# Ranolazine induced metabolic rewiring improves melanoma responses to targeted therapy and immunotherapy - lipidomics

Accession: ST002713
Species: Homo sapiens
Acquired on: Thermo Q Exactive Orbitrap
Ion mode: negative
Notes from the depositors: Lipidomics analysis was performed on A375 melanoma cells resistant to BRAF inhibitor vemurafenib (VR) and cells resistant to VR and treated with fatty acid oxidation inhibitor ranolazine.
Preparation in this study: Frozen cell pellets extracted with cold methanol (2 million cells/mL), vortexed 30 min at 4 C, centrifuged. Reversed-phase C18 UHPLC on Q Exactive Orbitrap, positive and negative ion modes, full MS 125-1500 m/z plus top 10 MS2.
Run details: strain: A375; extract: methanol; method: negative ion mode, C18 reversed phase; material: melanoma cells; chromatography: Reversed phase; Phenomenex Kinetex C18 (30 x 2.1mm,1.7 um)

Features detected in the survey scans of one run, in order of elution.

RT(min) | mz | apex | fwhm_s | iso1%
0.68 | 157.0972 | 2.5e4 | 37 | -
0.68 | 316.2129 | 1.3e4 | 12 | -
0.68 | 311.2230 | 1.2e4 | 10 | -
0.68 | 359.1718 | 9.7e3 | 12 | -
0.68 | 192.9808 | 9.3e3 | 4 | -
0.68 | 169.0499 | 8.4e3 | 12 | -
0.69 | 491.1932 | 4.1e4 | 11 | 38
0.69 | 224.1402 | 1.7e4 | 18 | -
0.69 | 229.1807 | 1.2e4 | 11 | -
0.69 | 192.0772 | 1.1e4 | 5 | -
0.69 | 189.0774 | 1.0e4 | 12 | -
0.69 | 238.9101 | 9.7e3 | 10 | -
0.70 | 204.9035 | 2.4e4 | 31 | -
0.70 | 441.1665 | 2.4e4 | 11 | -
0.70 | 418.0448 | 2.4e4 | 3 | -
0.70 | 416.9137 | 2.2e4 | 6 | 108
0.70 | 416.2623 | 1.7e4 | 3 | -
0.70 | 212.1037 | 1.6e4 | 17 | -
0.70 | 154.0499 | 1.3e4 | 55 | -
0.70 | 198.1130 | 1.2e4 | 16 | -
0.70 | 275.0175 | 1.2e4 | 12 | -
0.70 | 142.0862 | 1.2e4 | 13 | -
0.70 | 261.1351 | 1.1e4 | 10 | -
0.70 | 475.0716 | 1.1e4 | 3 | -
0.70 | 140.0818 | 9.4e3 | 12 | -
0.70 | 289.1664 | 8.3e3 | 13 | -
0.70 | 238.1195 | 7.8e3 | 3 | -
0.70 | 150.0662 | 6.2e4 | 13 | -
0.70 | 193.0976 | 1.8e4 | 30 | -
0.70 | 179.0706 | 1.7e4 | 121 | -
0.70 | 183.0767 | 1.5e4 | 28 | -
0.70 | 221.1291 | 1.4e4 | 37 | -
0.70 | 202.9026 | 1.3e4 | 16 | -
0.70 | 193.1086 | 1.1e4 | 7 | -
0.70 | 256.1997 | 1.0e4 | 8 | -
0.70 | 283.1554 | 9.6e3 | 11 | -
0.70 | 285.1709 | 9.3e3 | 9 | -
0.71 | 190.0978 | 3.4e4 | 33 | -
0.71 | 207.1134 | 1.8e4 | 34 | -
0.71 | 146.0713 | 1.3e4 | 25 | -
0.71 | 257.1506 | 1.3e4 | 7 | -
0.71 | 218.9985 | 1.3e4 | 9 | -
0.71 | 232.0613 | 1.2e4 | 5 | -
0.71 | 255.1602 | 1.2e4 | 14 | -
0.71 | 198.9048 | 1.2e4 | 18 | -
0.71 | 325.0787 | 9.7e3 | 12 | -
0.71 | 156.1020 | 8.7e3 | 10 | -
0.71 | 271.1554 | 8.7e3 | 9 | -
0.71 | 181.0975 | 3.4e4 | 42 | -
0.71 | 159.8929 | 3.3e4 | 37 | -
0.71 | 390.2938 | 2.8e4 | 24 | -
0.71 | 164.8945 | 2.7e4 | 27 | -
0.71 | 237.9738 | 1.4e4 | 10 | -
0.71 | 176.9595 | 1.3e4 | 62 | -
0.71 | 243.0874 | 1.3e4 | 3 | -
0.71 | 187.0092 | 1.1e4 | 12 | -
0.71 | 196.1085 | 1.1e4 | 13 | -
0.71 | 152.0343 | 9.0e3 | 12 | -
0.71 | 157.0347 | 8.7e3 | 3 | -
0.72 | 417.2513 | 2.9e4 | 5 | -
0.72 | 166.0976 | 2.2e4 | 19 | -
0.72 | 145.0494 | 2.0e4 | 6 | -
0.72 | 150.8885 | 1.7e4 | 23 | -
0.72 | 197.1290 | 1.7e4 | 36 | -
0.72 | 419.2311 | 1.3e4 | 13 | -
0.72 | 171.0767 | 1.3e4 | 8 | -
0.72 | 144.1100 | 1.2e4 | 19 | -
0.72 | 148.0757 | 1.2e4 | 62 | -
0.72 | 188.1286 | 9.7e3 | 11 | -
0.72 | 236.1040 | 8.9e3 | 2 | -
0.72 | 282.2446 | 8.6e3 | 4 | -
0.73 | 170.1178 | 2.5e4 | 42 | -
0.73 | 206.0929 | 2.1e4 | 9 | -
0.73 | 162.0663 | 2.0e4 | 15 | -
0.73 | 248.1404 | 1.9e4 | 24 | -
0.73 | 208.1087 | 1.8e4 | 33 | -
0.73 | 135.0552 | 1.7e4 | 9 | -
0.73 | 455.0652 | 1.6e4 | 11 | -
0.73 | 231.1243 | 1.6e4 | 32 | -
0.73 | 192.0772 | 1.2e4 | 19 | -
0.73 | 161.0710 | 1.1e4 | 11 | -
0.73 | 235.1197 | 1.1e4 | 3 | -
0.73 | 136.0756 | 1.1e4 | 12 | -
0.73 | 343.2118 | 9.9e3 | 2 | -
0.73 | 231.1346 | 9.0e3 | 5 | -
0.73 | 178.0978 | 7.6e4 | 42 | -
0.73 | 149.0709 | 5.3e4 | 36 | -
0.73 | 164.0820 | 5.1e4 | 35 | -
0.73 | 390.1316 | 3.1e4 | 14 | -
0.73 | 148.0505 | 2.2e4 | 30 | -
0.73 | 179.0817 | 2.1e4 | 18 | -
0.73 | 136.0504 | 1.3e4 | 32 | -
0.73 | 219.1246 | 1.1e4 | 3 | -
0.73 | 221.0666 | 9.9e3 | 2 | -
0.73 | 194.0815 | 9.2e3 | 5 | -
0.73 | 304.9395 | 7.4e3 | 3 | -
0.73 | 284.1616 | 7.3e3 | 5 | -
0.74 | 140.0706 | 4.4e4 | 49 | -
0.74 | 167.0817 | 3.2e4 | 45 | -
0.74 | 165.0660 | 2.3e4 | 42 | -
